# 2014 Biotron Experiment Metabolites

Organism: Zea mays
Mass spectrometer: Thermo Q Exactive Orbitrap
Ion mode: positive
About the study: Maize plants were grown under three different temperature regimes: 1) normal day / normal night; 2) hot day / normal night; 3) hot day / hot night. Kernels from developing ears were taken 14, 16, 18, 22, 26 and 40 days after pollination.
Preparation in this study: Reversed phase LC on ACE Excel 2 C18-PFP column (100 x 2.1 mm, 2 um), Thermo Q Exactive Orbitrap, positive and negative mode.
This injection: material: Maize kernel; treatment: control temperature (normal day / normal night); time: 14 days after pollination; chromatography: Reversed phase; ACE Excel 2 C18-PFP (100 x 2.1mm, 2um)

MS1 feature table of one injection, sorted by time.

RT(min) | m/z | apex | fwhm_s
0.77 | 130.0982 | 1.7e5 | 3
0.77 | 135.0425 | 1.7e5 | 2
0.77 | 158.0303 | 1.6e5 | 2
0.77 | 237.1087 | 1.6e5 | 3
0.77 | 314.9882 | 1.4e5 | 5
0.77 | 358.9218 | 1.4e5 | 2
0.77 | 559.0239 | 1.4e5 | 2
0.77 | 634.9357 | 1.4e5 | 3
0.77 | 407.1073 | 1.4e5 | 2
0.77 | 188.9119 | 1.3e5 | 3
0.77 | 293.1174 | 1.3e5 | 2
0.77 | 163.0717 | 1.1e5 | 1
0.78 | 350.0854 | 1.1e6 | 3
0.78 | 84.0452 | 1.1e6 | 1
0.78 | 249.0463 | 1.0e6 | 4
0.78 | 394.0748 | 9.1e5 | 3
0.78 | 281.0638 | 7.8e5 | 3
0.78 | 74.0246 | 7.3e5 | 3
0.78 | 308.2190 | 5.8e5 | 3
0.78 | 224.9866 | 2.8e5 | 3
0.78 | 132.5506 | 1.9e5 | 2
0.78 | 112.0378 | 1.4e5 | 3
0.78 | 124.0398 | 1.4e5 | 4
0.78 | 141.0665 | 1.2e5 | 2
0.78 | 222.9887 | 1.5e6 | 3
0.78 | 358.1860 | 9.2e5 | 3
0.78 | 158.0220 | 3.4e5 | 3
0.78 | 320.0065 | 1.5e5 | 2
0.78 | 192.5570 | 1.3e5 | 3
0.79 | 148.0738 | 1.7e6 | 2
0.79 | 101.0718 | 1.4e6 | 3
0.79 | 262.9127 | 8.4e5 | 4
0.79 | 316.1246 | 5.8e5 | 3
0.79 | 359.0861 | 5.0e5 | 3
0.79 | 186.0302 | 4.9e5 | 3
0.79 | 380.0963 | 3.3e5 | 2
0.79 | 251.0610 | 3.3e5 | 3
0.79 | 357.9629 | 3.3e5 | 3
0.79 | 482.0612 | 3.2e5 | 2
0.79 | 207.0150 | 3.2e5 | 3
0.79 | 276.0486 | 3.0e5 | 2
0.79 | 367.1402 | 2.8e5 | 2
0.79 | 130.0675 | 2.2e5 | 2
0.79 | 259.9859 | 2.0e5 | 3
0.79 | 142.0480 | 1.7e5 | 2
0.79 | 256.0858 | 1.7e5 | 3
0.79 | 405.0962 | 1.7e5 | 1
0.79 | 351.1261 | 1.6e5 | 1
0.79 | 265.0900 | 1.5e5 | 2
0.79 | 293.1463 | 9.9e4 | 1
0.79 | 206.0559 | 1.7e6 | 3
0.79 | 224.9566 | 1.6e6 | 4
0.79 | 74.0610 | 1.5e6 | 5
0.79 | 282.0877 | 1.1e6 | 3
0.79 | 132.0662 | 9.2e5 | 3
0.79 | 309.0586 | 9.2e5 | 3
0.79 | 251.1603 | 7.9e5 | 3
0.79 | 193.0637 | 7.9e5 | 3
0.79 | 194.0716 | 7.5e5 | 2
0.79 | 168.0060 | 7.1e5 | 4
0.79 | 262.0694 | 6.6e5 | 2
0.79 | 208.0489 | 5.5e5 | 2
0.79 | 202.0601 | 3.6e5 | 2
0.79 | 251.0536 | 3.5e5 | 3
0.79 | 288.1296 | 3.5e5 | 3
0.79 | 195.9779 | 3.2e5 | 3
0.79 | 302.1450 | 3.0e5 | 2
0.79 | 162.9564 | 2.7e5 | 2
0.79 | 306.0594 | 2.7e5 | 4
0.79 | 258.1192 | 2.6e5 | 3
0.79 | 266.1060 | 2.4e5 | 3
0.79 | 522.9429 | 1.5e5 | 3
0.79 | 113.0006 | 1.5e5 | 3
0.80 | 279.0481 | 1.1e6 | 3
0.80 | 228.1451 | 2.7e5 | 4
0.80 | 292.0921 | 2.7e5 | 2
0.80 | 305.1347 | 2.6e5 | 2
0.80 | 151.0483 | 2.1e5 | 3
0.80 | 246.9386 | 2.1e5 | 3
0.80 | 121.0632 | 2.0e5 | 3
0.80 | 302.0640 | 1.6e5 | 2
0.80 | 135.0656 | 1.5e5 | 2
0.80 | 224.1136 | 1.4e6 | 3
0.80 | 291.0841 | 8.2e5 | 3
0.80 | 188.0671 | 7.9e5 | 3
0.80 | 208.0138 | 6.7e5 | 3
0.80 | 283.0956 | 6.4e5 | 3
0.80 | 249.0381 | 5.1e5 | 3
0.80 | 83.0501 | 3.6e5 | 11
0.80 | 191.0323 | 3.1e5 | 3
0.80 | 85.0486 | 1.8e5 | 5
0.80 | 226.9544 | 1.8e5 | 1
0.80 | 189.9935 | 1.8e5 | 2
0.80 | 387.1357 | 1.7e5 | 2
0.80 | 73.0291 | 9.7e4 | 2
0.81 | 223.9729 | 1.6e6 | 3
0.81 | 170.0584 | 1.0e6 | 3
0.81 | 201.0526 | 6.5e5 | 5
0.81 | 235.0216 | 4.4e5 | 3
0.81 | 152.0321 | 4.2e5 | 2
0.81 | 153.0762 | 3.4e5 | 3
0.81 | 277.0325 | 3.4e5 | 2
0.81 | 208.9824 | 2.9e5 | 2
0.81 | 352.1095 | 2.7e5 | 2
0.81 | 383.1164 | 2.4e5 | 3
0.81 | 276.1558 | 1.1e5 | 3
0.81 | 161.1290 | 7.6e5 | 4
0.81 | 290.0647 | 6.0e5 | 3
0.81 | 192.0561 | 5.9e5 | 5
0.81 | 123.0659 | 3.8e5 | 3
0.81 | 256.1033 | 3.6e5 | 7
0.81 | 131.0476 | 3.4e5 | 4
0.81 | 264.1083 | 3.1e5 | 2
0.81 | 161.0218 | 2.8e5 | 3
0.81 | 234.0976 | 2.2e5 | 3
0.81 | 340.0198 | 2.1e5 | 2
0.81 | 366.0714 | 2.0e5 | 2
0.81 | 148.5369 | 2.0e5 | 2
0.81 | 368.0866 | 1.8e5 | 1
0.82 | 164.0922 | 1.7e6 | 3
0.82 | 122.0277 | 1.7e6 | 3
0.82 | 131.0344 | 9.9e5 | 3
0.82 | 221.1137 | 7.0e5 | 3
0.82 | 249.0643 | 5.3e5 | 3
0.82 | 105.0554 | 4.9e5 | 4
0.82 | 207.9992 | 4.8e5 | 3
0.82 | 215.0185 | 4.8e5 | 2
0.82 | 202.0484 | 4.0e5 | 3
0.82 | 268.1036 | 2.9e5 | 3
0.82 | 259.0699 | 2.7e5 | 2
0.82 | 295.1140 | 2.5e5 | 2
0.82 | 225.9708 | 2.5e5 | 2
0.82 | 359.9059 | 2.0e5 | 2
0.82 | 75.0318 | 1.5e5 | 2
0.82 | 201.0168 | 1.8e6 | 4
0.82 | 252.1086 | 1.6e6 | 3
0.82 | 487.0047 | 5.0e5 | 2
0.82 | 280.0928 | 3.8e5 | 2
0.82 | 471.0289 | 2.2e5 | 1
0.82 | 459.1836 | 1.8e5 | 3
0.83 | 204.0099 | 1.0e6 | 2
0.83 | 663.1772 | 8.2e5 | 2
0.83 | 145.1455 | 6.4e5 | 2
0.83 | 185.0422 | 5.2e5 | 3
0.83 | 492.1944 | 4.5e5 | 3
0.83 | 357.1057 | 2.8e5 | 2
0.83 | 126.0554 | 2.3e5 | 3
0.83 | 445.1680 | 2.1e5 | 3
0.83 | 205.1549 | 1.5e5 | 1
0.83 | 383.0956 | 1.4e6 | 3
0.83 | 647.2014 | 7.7e5 | 3
0.83 | 169.0977 | 5.8e5 | 2
0.83 | 356.0975 | 5.5e5 | 3
0.83 | 266.1606 | 5.5e5 | 2
0.83 | 226.1289 | 5.4e5 | 4
0.83 | 150.1126 | 4.3e5 | 2
0.83 | 177.0623 | 3.2e5 | 3
0.83 | 411.0904 | 2.8e5 | 2
0.83 | 161.0450 | 2.7e5 | 8
0.83 | 358.1715 | 2.6e5 | 2
0.83 | 536.0793 | 2.6e5 | 1
0.83 | 423.1266 | 1.6e5 | 2
0.83 | 209.0387 | 1.4e5 | 3
0.83 | 332.0872 | 1.4e5 | 2
0.83 | 260.0535 | 1.2e5 | 3
0.84 | 156.0428 | 1.6e6 | 6
0.84 | 446.1522 | 1.3e6 | 3
0.84 | 320.2185 | 9.3e5 | 1
0.84 | 313.1137 | 5.3e5 | 3
0.84 | 198.0858 | 5.0e5 | 2
0.84 | 99.5319 | 3.6e5 | 5
0.84 | 164.1286 | 3.5e5 | 1
0.84 | 191.0667 | 3.4e5 | 3
0.84 | 367.1221 | 3.1e5 | 3
0.84 | 270.1012 | 2.9e5 | 3
0.84 | 171.1496 | 1.9e5 | 3
0.84 | 112.0398 | 1.7e5 | 3
0.84 | 208.0305 | 1.6e5 | 3
0.84 | 177.1005 | 1.6e5 | 2
0.84 | 140.0686 | 1.3e5 | 3
0.84 | 286.1140 | 1.1e5 | 3
0.84 | 90.0922 | 1.4e6 | 2
0.84 | 309.1295 | 1.0e6 | 3
0.84 | 181.0713 | 9.3e5 | 3
0.84 | 306.2143 | 8.8e5 | 1
0.84 | 277.0927 | 5.9e5 | 3
0.84 | 190.1322 | 4.6e5 | 1
0.84 | 265.0237 | 3.5e5 | 3
0.84 | 337.1724 | 3.2e5 | 2
0.84 | 280.9956 | 3.0e5 | 3
0.84 | 388.1458 | 2.7e5 | 3
0.84 | 113.0717 | 2.4e5 | 3
0.84 | 88.0241 | 2.3e5 | 3
0.84 | 196.5475 | 2.0e5 | 2
0.84 | 347.0856 | 1.9e5 | 2
0.84 | 118.9433 | 1.8e5 | 3
0.84 | 445.0879 | 1.7e5 | 3
0.84 | 517.1758 | 1.7e5 | 3
0.84 | 127.0759 | 1.7e5 | 4
0.84 | 240.0906 | 1.7e5 | 2
